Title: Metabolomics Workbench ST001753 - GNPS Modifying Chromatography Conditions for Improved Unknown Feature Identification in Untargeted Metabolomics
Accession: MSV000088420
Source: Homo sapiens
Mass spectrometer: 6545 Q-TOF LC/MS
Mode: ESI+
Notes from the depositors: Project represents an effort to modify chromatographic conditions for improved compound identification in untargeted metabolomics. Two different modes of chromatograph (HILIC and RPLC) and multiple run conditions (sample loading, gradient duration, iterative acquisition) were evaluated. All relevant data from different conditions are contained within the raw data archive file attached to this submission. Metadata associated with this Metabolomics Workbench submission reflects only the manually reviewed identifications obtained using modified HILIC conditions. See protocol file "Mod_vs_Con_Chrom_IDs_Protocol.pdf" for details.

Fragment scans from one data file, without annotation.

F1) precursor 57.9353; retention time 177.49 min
42.035:49 42.254:2 43.041:25 57.935:100

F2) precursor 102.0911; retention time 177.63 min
43.018:4 43.984:9 44.050:4 55.934:11 56.935:3 57.936:3 60.987:100 72.937:7 73.937:13 83.930:6

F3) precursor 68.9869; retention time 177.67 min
40.494:100 40.523:2 41.040:70 42.035:24

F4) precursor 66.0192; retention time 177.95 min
65.965:100 66.350:2

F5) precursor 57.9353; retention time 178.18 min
42.035:49 43.042:21 57.935:100

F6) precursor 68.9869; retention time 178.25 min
41.988:40 42.036:100 42.042:65 49.200:5 65.966:7

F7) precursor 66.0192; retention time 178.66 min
65.966:100 66.042:11 66.129:1

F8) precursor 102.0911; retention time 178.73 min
43.019:6 44.051:7 46.029:7 56.935:7 56.941:4 60.045:5 60.987:100 69.956:3 71.929:2 72.043:2 72.937:10 73.938:19

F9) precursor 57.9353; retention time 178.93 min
41.039:26 42.034:37 42.357:4 43.042:58 43.067:2 47.899:3 55.935:5 57.935:100

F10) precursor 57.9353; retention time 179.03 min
42.034:35 43.043:27 44.048:8 55.934:10 55.954:1 56.050:7 57.935:100

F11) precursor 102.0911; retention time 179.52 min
41.039:8 42.034:5 43.983:6 44.013:3 45.034:4 47.051:7 51.970:8 56.935:11 57.934:3 60.987:100 69.942:5 69.957:9 72.937:13 73.052:3 73.926:3 73.937:7 84.046:5 87.069:4

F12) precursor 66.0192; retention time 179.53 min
40.020:100

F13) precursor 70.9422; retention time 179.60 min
44.051:36 53.039:37 53.939:13 55.056:15 56.049:31 70.941:100

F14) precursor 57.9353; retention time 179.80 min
42.035:14 42.270:1 43.044:5 57.935:100

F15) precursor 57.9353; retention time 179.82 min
41.040:2 42.036:17 43.042:3 56.049:6 57.935:100

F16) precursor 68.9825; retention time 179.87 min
42.034:100 65.966:41

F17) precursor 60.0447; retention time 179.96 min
42.034:14 43.018:12 44.050:100 45.058:9

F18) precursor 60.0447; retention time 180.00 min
42.033:4 43.018:20 44.050:100 45.058:14 58.064:3
